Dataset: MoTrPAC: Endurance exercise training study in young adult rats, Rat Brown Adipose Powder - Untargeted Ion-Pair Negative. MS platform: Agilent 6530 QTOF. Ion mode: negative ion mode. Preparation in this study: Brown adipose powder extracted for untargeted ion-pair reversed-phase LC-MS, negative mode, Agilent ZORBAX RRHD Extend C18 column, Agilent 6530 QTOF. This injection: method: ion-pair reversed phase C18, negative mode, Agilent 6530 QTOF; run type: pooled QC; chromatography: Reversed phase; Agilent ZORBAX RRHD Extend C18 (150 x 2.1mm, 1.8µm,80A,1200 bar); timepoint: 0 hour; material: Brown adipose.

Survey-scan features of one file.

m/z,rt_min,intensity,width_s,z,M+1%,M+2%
523.031,6.47,2.0e3,4,-,-,-
460.999,6.47,1.9e3,7,-,-,-
495.032,6.47,1.7e3,5,-,-,-
171.027,6.49,7.5e3,8,1,11,-
446.990,6.49,3.9e3,8,-,-,-
483.018,6.49,3.5e3,9,-,-,-
335.033,6.49,2.9e3,11,-,-,-
401.013,6.49,2.9e3,5,-,-,-
206.961,6.49,2.5e3,9,-,-,-
493.022,6.49,2.2e3,12,-,-,-
418.968,6.49,2.1e3,9,-,-,-
447.046,6.49,2.0e3,9,-,-,-
288.965,6.49,2.0e3,10,-,-,-
404.949,6.49,1.7e3,6,-,-,-
411.019,6.50,6.2e3,11,-,-,-
204.965,6.50,5.5e3,10,-,-,-
453.007,6.50,4.9e3,11,-,-,-
146.983,6.50,4.2e3,18,-,-,-
111.020,6.50,4.1e3,6,-,-,-
368.971,6.50,4.0e3,10,-,-,-
286.969,6.50,3.8e3,11,-,-,-
535.005,6.50,2.8e3,9,-,-,-
450.974,6.50,2.5e3,13,-,-,-
371.033,6.50,2.5e3,16,-,-,-
399.065,6.50,2.4e3,6,-,-,-
420.965,6.50,2.3e3,6,-,-,-
180.921,6.50,2.2e3,6,-,-,-
338.960,6.50,2.0e3,10,-,-,-
486.945,6.50,1.7e3,6,-,-,-
435.014,6.50,1.7e3,13,-,-,-
287.052,6.52,6.5e3,6,-,-,-
1017.972,6.52,5.6e3,3,-,-,-
411.021,6.52,4.4e3,9,-,-,-
417.037,6.52,2.4e3,18,-,-,-
562.984,6.52,2.0e3,12,-,-,-
119.036,6.52,1.7e3,14,-,-,-
535.014,6.54,2.4e3,11,-,-,-
405.002,6.54,2.4e3,12,-,-,-
386.978,6.54,2.2e3,5,-,-,-
370.965,6.54,2.1e3,10,-,-,-
446.954,6.54,1.8e3,13,-,-,-
348.971,6.54,1.8e3,5,-,-,-
318.975,6.55,2.8e3,21,-,-,-
334.977,6.55,2.7e3,16,-,-,-
229.012,6.55,2.4e3,8,-,-,-
470.961,6.55,2.1e3,9,-,-,-
526.960,6.55,2.0e3,12,-,-,-
312.969,6.55,1.8e3,8,-,-,-
276.942,6.57,5.3e3,16,-,-,-
341.023,6.57,4.3e3,12,-,-,-
326.982,6.57,2.9e3,5,-,-,-
434.949,6.57,2.9e3,14,-,-,-
388.956,6.57,2.9e3,10,-,-,-
528.984,6.57,2.6e3,7,-,-,-
394.967,6.57,2.3e3,11,-,-,-
378.976,6.57,2.2e3,8,-,-,-
490.989,6.57,2.2e3,6,-,-,-
306.952,6.57,2.0e3,10,-,-,-
358.947,6.59,4.9e3,7,-,-,-
346.296,6.59,4.5e3,51,-,-,-
480.983,6.59,4.3e3,23,-,-,-
456.996,6.59,2.9e3,20,-,-,-
598.958,6.59,2.7e3,17,-,-,-
216.854,6.59,2.6e3,21,-,-,-
363.012,6.59,2.6e3,4,-,-,-
436.947,6.59,2.4e3,13,-,-,-
458.924,6.59,2.0e3,8,-,-,-
541.024,6.59,1.8e3,6,-,-,-
532.978,6.59,1.7e3,9,-,-,-
440.963,6.60,3.4e3,11,-,-,-
364.966,6.60,3.4e3,7,-,-,-
200.955,6.60,3.2e3,8,-,-,-
377.055,6.60,2.5e3,10,-,-,-
418.977,6.60,2.5e3,8,-,-,-
311.015,6.60,2.2e3,6,-,-,-
194.939,6.60,2.1e3,10,-,-,-
534.917,6.60,1.9e3,14,-,-,-
464.981,6.60,1.8e3,10,-,-,-
463.012,6.62,5.0e3,14,-,-,-
282.958,6.62,3.7e3,12,-,-,-
347.043,6.62,3.4e3,4,-,-,-
531.093,6.62,3.3e3,8,-,-,-
385.000,6.62,2.9e3,5,-,-,-
287.025,6.62,2.9e3,7,-,-,-
445.011,6.62,2.7e3,12,-,-,-
442.964,6.62,2.3e3,9,-,-,-
476.960,6.62,2.2e3,15,-,-,-
518.951,6.62,2.1e3,11,-,-,-
404.965,6.62,1.9e3,9,-,-,-
555.086,6.62,1.9e3,7,-,-,-
553.072,6.62,1.7e3,6,-,-,-
283.068,6.64,4.0e3,8,-,-,-
451.029,6.64,2.7e3,11,-,-,-
604.972,6.64,2.0e3,21,-,-,-
307.068,6.65,3.9e3,8,-,-,-
491.114,6.65,3.9e3,6,-,-,-
368.154,6.65,3.0e3,24,-,-,-
421.016,6.65,2.8e3,9,-,-,-
643.052,6.65,2.5e3,5,-,-,-
116.051,6.65,2.4e3,5,-,-,-
391.080,6.65,2.4e3,6,-,-,-
405.042,6.65,2.0e3,7,-,-,-
158.940,6.65,1.8e3,19,-,-,-
429.155,6.67,7.4e3,6,1,24,86
92.928,6.67,6.9e3,8,-,-,-
261.040,6.67,6.5e3,4,-,-,-
525.079,6.67,6.3e3,7,1,26,-
367.089,6.67,5.6e3,7,-,-,-
461.047,6.67,4.7e3,8,-,-,-
505.139,6.67,4.5e3,6,1,33,75
449.091,6.67,4.1e3,7,1,46,38
263.037,6.67,4.1e3,6,-,-,-
323.041,6.67,4.0e3,6,-,-,-
567.068,6.67,3.8e3,7,-,-,-
407.172,6.67,3.7e3,4,-,-,-
315.097,6.67,3.7e3,6,-,-,-
511.157,6.67,3.7e3,4,-,-,-
409.168,6.67,3.5e3,4,-,-,-
587.144,6.67,3.3e3,6,-,-,-
589.138,6.67,2.9e3,5,-,-,-
342.999,6.67,2.8e3,5,-,-,-
543.048,6.67,2.7e3,5,-,-,-
527.069,6.67,2.7e3,6,-,-,-
118.927,6.67,2.5e3,8,-,-,-
465.051,6.67,2.5e3,6,-,-,-
419.030,6.67,2.3e3,7,-,-,-
649.071,6.67,2.2e3,5,-,-,-
383.050,6.67,2.2e3,8,-,-,-
369.082,6.67,2.1e3,7,-,-,-
481.029,6.67,1.9e3,7,-,-,-
603.001,6.67,1.8e3,6,-,-,-
339.022,6.67,1.8e3,4,-,-,-
337.028,6.67,1.8e3,6,-,-,-
379.045,6.69,4.8e3,8,-,-,-
487.104,6.69,4.2e3,5,-,-,-
94.926,6.69,3.7e3,10,-,-,-
116.973,6.69,3.5e3,7,-,-,-
131.945,6.69,3.4e3,9,-,-,-
399.027,6.69,3.1e3,8,-,-,-
225.065,6.69,2.8e3,6,-,-,-
469.026,6.69,2.7e3,7,-,-,-
319.024,6.69,2.6e3,6,-,-,-
389.069,6.69,2.2e3,6,-,-,-
321.017,6.69,2.0e3,6,-,-,-
114.935,6.69,1.9e3,24,-,-,-
487.053,6.69,1.9e3,7,-,-,-
499.067,6.69,1.8e3,4,-,-,-
547.051,6.69,1.8e3,7,-,-,-
329.113,6.70,4.1e3,5,-,-,-
382.991,6.70,3.0e3,7,-,-,-
467.029,6.70,2.7e3,5,-,-,-
587.008,6.70,2.5e3,8,-,-,-
427.029,6.70,2.1e3,7,-,-,-
164.889,6.70,1.7e3,17,-,-,-
387.026,6.72,5.0e3,15,-,-,-
259.022,6.72,4.6e3,23,-,-,-
405.098,6.72,3.2e3,6,-,-,-
458.974,6.72,2.0e3,5,-,-,-
520.998,6.74,2.6e3,15,-,-,-
438.996,6.75,4.8e3,14,-,-,-
397.080,6.75,3.7e3,6,-,-,-
283.021,6.75,2.9e3,8,-,-,-
431.039,6.75,2.8e3,9,-,-,-
550.957,6.75,2.3e3,7,-,-,-
492.979,6.75,2.0e3,10,-,-,-
399.071,6.75,1.8e3,7,-,-,-
494.044,6.77,7.2e3,7,-,-,-
328.997,6.77,6.5e3,7,-,-,-
286.948,6.77,5.0e3,7,-,-,-
387.022,6.77,4.4e3,8,-,-,-
566.958,6.77,3.7e3,6,-,-,-
596.985,6.77,3.1e3,11,-,-,-
426.964,6.77,3.0e3,9,-,-,-
308.929,6.77,2.9e3,7,-,-,-
666.059,6.77,2.9e3,5,-,-,-
490.969,6.77,2.9e3,6,-,-,-
574.962,6.77,2.9e3,8,-,-,-
556.970,6.77,2.9e3,22,-,-,-
656.965,6.77,2.8e3,7,-,-,-
468.991,6.77,2.6e3,6,-,-,-
447.005,6.77,2.4e3,4,-,-,-
410.924,6.77,2.3e3,9,-,-,-
752.996,6.77,2.1e3,9,-,-,-
542.917,6.77,2.0e3,6,-,-,-
746.973,6.77,2.0e3,7,-,-,-
554.937,6.77,2.0e3,6,-,-,-
471.000,6.77,1.9e3,7,-,-,-
508.969,6.77,1.9e3,8,-,-,-
642.940,6.77,1.9e3,13,-,-,-
504.923,6.77,1.8e3,5,-,-,-
336.964,6.77,1.8e3,5,-,-,-
484.959,6.79,7.0e3,7,-,-,-
335.012,6.79,6.7e3,9,-,-,-
422.958,6.79,4.3e3,6,-,-,-
290.965,6.79,4.0e3,8,-,-,-
464.927,6.79,3.9e3,7,-,-,-
310.924,6.79,3.7e3,9,-,-,-
399.978,6.79,3.6e3,22,-,-,-
398.943,6.79,3.4e3,4,-,-,-
552.985,6.79,3.0e3,6,-,-,-
